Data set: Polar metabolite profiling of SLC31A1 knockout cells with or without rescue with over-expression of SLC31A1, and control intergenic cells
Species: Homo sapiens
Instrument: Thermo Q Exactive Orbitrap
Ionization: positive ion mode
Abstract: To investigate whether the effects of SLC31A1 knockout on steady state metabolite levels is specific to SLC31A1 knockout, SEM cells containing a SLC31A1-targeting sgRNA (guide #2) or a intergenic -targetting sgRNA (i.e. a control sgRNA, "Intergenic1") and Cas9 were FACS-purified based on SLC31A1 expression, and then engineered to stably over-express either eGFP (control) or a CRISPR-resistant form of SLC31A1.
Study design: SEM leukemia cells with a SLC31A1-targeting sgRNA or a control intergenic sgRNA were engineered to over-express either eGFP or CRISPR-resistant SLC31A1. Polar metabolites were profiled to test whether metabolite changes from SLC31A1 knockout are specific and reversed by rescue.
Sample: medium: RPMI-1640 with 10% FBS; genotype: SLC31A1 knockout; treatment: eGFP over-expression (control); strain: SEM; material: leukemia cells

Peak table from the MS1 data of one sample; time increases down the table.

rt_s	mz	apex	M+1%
1087	648.822	5.1e5	-
1087	564.840	4.8e5	-
1087	542.857	4.7e5	-
1087	820.733	4.1e5	-
1087	798.749	4.1e5	-
1087	228.006	3.9e5	-
1087	732.803	3.6e5	-
1087	842.713	3.6e5	-
1087	838.767	3.1e5	-
1087	776.767	2.9e5	-
1089	330.877	2.8e6	-
1089	436.841	2.1e6	-
1089	440.838	1.9e6	-
1089	546.803	1.2e6	-
1089	524.821	1.0e6	-
1089	480.857	9.9e5	-
1089	502.839	8.5e5	-
1089	796.688	5.1e5	-
1089	670.803	4.8e5	-
1089	370.869	4.6e5	-
1089	754.786	2.7e5	-
1091	418.856	2.3e6	-
1091	518.787	2.0e6	-
1091	584.759	1.7e6	-
1091	268.902	1.5e6	-
1091	83.060	1.3e6	-
1091	312.892	1.2e6	-
1091	452.815	8.8e5	-
1091	624.751	8.1e5	-
1091	562.777	7.0e5	-
1091	374.866	6.8e5	-
1091	690.722	6.7e5	-
1091	144.922	5.7e5	-
1091	668.741	4.8e5	-
1091	396.874	4.6e5	-
1091	730.742	4.4e5	-
1091	686.778	4.1e5	-
1091	646.759	4.0e5	-
1091	752.723	3.6e5	-
1091	708.759	3.6e5	-
1091	226.910	3.5e5	-
1091	144.935	3.5e5	-
1091	520.785	3.2e5	-
1091	730.714	2.7e5	-
1091	586.757	2.6e5	-
1091	814.723	2.5e5	-
1091	332.875	2.4e5	-
1092	478.794	2.8e6	5
1092	434.830	1.4e6	-
1092	346.851	1.4e6	-
1092	456.812	1.1e6	-
1092	600.733	9.1e5	-
1092	540.795	5.3e5	-
1092	706.696	4.6e5	-
1092	684.715	4.5e5	-
1092	558.832	3.7e5	-
1092	640.725	3.6e5	-
1092	624.777	3.4e5	-
1092	722.670	2.9e5	-
1092	602.794	2.9e5	-
1092	580.813	2.6e5	-
1094	87.092	2.5e6	-
1094	350.848	1.9e6	-
1094	494.768	1.8e6	-
1094	534.761	9.7e5	-
1094	80.954	7.7e5	-
1094	144.933	6.9e5	-
1094	284.876	6.5e5	-
1094	496.831	6.2e5	-
1094	616.706	6.0e5	-
1094	228.910	5.7e5	-
1094	518.812	5.0e5	-
1094	578.751	4.2e5	-
1094	556.768	4.0e5	-
1094	700.689	3.9e5	-
1094	662.732	3.7e5	-
1094	412.848	3.4e5	-
1094	640.751	3.3e5	-
1094	352.846	2.8e5	-
1094	678.706	2.6e5	-
1094	596.787	2.6e5	-
1094	724.733	2.3e5	-
1095	113.107	2.8e6	-
1095	428.796	2.7e6	-
1095	240.886	1.3e6	-
1095	510.742	1.3e6	-
1095	450.804	8.6e5	-
1095	472.786	7.2e5	-
1095	550.735	6.6e5	-
1095	328.866	6.3e5	-
1095	430.794	6.0e5	-
1095	512.805	4.9e5	-
1095	244.884	4.6e5	-
1095	496.766	4.5e5	-
1095	512.740	4.4e5	-
1095	632.680	4.2e5	-
1095	594.725	4.0e5	-
1095	574.805	3.9e5	-
1095	160.893	3.7e5	-
1095	368.820	3.3e5	-
1095	534.786	2.9e5	-
1095	618.769	2.9e5	-
1095	468.790	2.9e5	-
1095	612.761	2.3e5	-
1095	242.884	2.3e5	-
1095	656.725	2.2e5	-
1097	96.928	1.7e6	-
1097	444.770	1.7e6	-
1097	366.822	1.4e6	-
1097	488.760	5.0e5	-
1097	446.769	4.2e5	-
1097	362.824	3.9e5	-
1097	428.821	3.5e5	-
1097	566.709	3.1e5	-
1097	198.923	2.7e5	-
1099	404.778	2.0e6	5
1099	526.716	9.4e5	-
1099	466.778	6.5e5	-
1099	344.840	4.7e5	-
1099	504.734	4.5e5	-
1099	528.779	4.2e5	-
1099	164.898	3.8e5	-
1099	384.794	3.6e5	-
1099	528.714	2.8e5	-
1099	606.753	2.6e5	-
1099	694.681	2.5e5	-
1099	590.779	2.5e5	-
1099	582.682	2.4e5	-
1099	79.990	2.3e5	-
1099	610.699	2.3e5	-
1100	382.796	1.3e6	-
1100	420.752	1.1e6	-
1100	88.076	9.5e5	-
1100	218.866	9.5e5	-
1100	460.744	7.6e5	-
1100	160.908	5.4e5	-
1100	542.690	5.4e5	-
1100	180.871	4.2e5	-
1100	422.750	4.0e5	-
1100	444.795	3.9e5	-
1100	544.753	3.5e5	-
1100	160.907	3.4e5	-
1100	462.742	3.2e5	-
1100	256.860	2.8e5	-
1100	566.734	2.4e5	-
1102	354.780	1.4e6	-
1102	356.778	5.3e5	-
1102	360.814	4.1e5	-
1102	476.718	3.2e5	-
1102	520.708	2.9e5	-
1102	252.048	2.6e5	-
1102	400.768	2.5e5	-
1102	438.723	2.3e5	-
1103	96.928	2.0e6	-
1103	314.787	1.3e6	-
1103	232.842	9.7e5	-
1103	398.770	7.5e5	-
1103	260.858	6.2e5	-
1103	436.726	4.1e5	-
1103	482.752	3.8e5	-
1103	376.788	3.0e5	-
1103	234.840	2.9e5	-
1103	138.919	2.7e5	-
1103	558.664	2.4e5	-
1103	460.770	2.3e5	-
1105	111.092	1.8e6	-
1105	243.981	7.0e5	-
1105	210.089	5.8e5	11
1105	276.832	5.0e5	-
1105	316.785	4.9e5	-
1105	266.152	3.1e5	16
1107	370.754	3.3e5	-
1112	277.095	2.9e5	20
1113	136.062	2.1e6	-
1117	250.892	2.6e6	-
1117	184.920	2.4e6	-
1117	290.884	1.7e6	-
1117	224.912	4.8e5	-
1117	372.830	4.2e5	-
1117	412.823	3.7e5	-
1117	428.797	2.8e5	-
1118	87.092	2.7e6	-
1118	102.128	7.5e5	-
1130	412.822	2.5e5	-
1133	129.139	3.1e6	-
1133	136.062	2.3e6	-
1133	234.918	1.8e6	-
1133	274.910	1.6e6	-
1133	168.946	1.5e6	-
1133	250.892	1.1e6	-
1133	290.884	1.0e6	-
1133	184.920	7.9e5	-
1133	340.882	5.8e5	-
1133	396.849	5.4e5	-
1133	356.856	4.9e5	-
1133	380.875	4.6e5	-
1133	208.938	3.7e5	-
1133	462.820	2.9e5	-
1133	446.846	2.8e5	-
1133	314.903	2.6e5	-
1133	502.813	2.6e5	-
1133	318.900	2.3e5	-
1133	224.912	2.3e5	-
1146	88.076	1.5e6	-
1151	130.159	1.7e6	-
1153	136.062	2.2e6	-
1159	88.076	1.5e6	-
1166	343.145	4.5e5	30
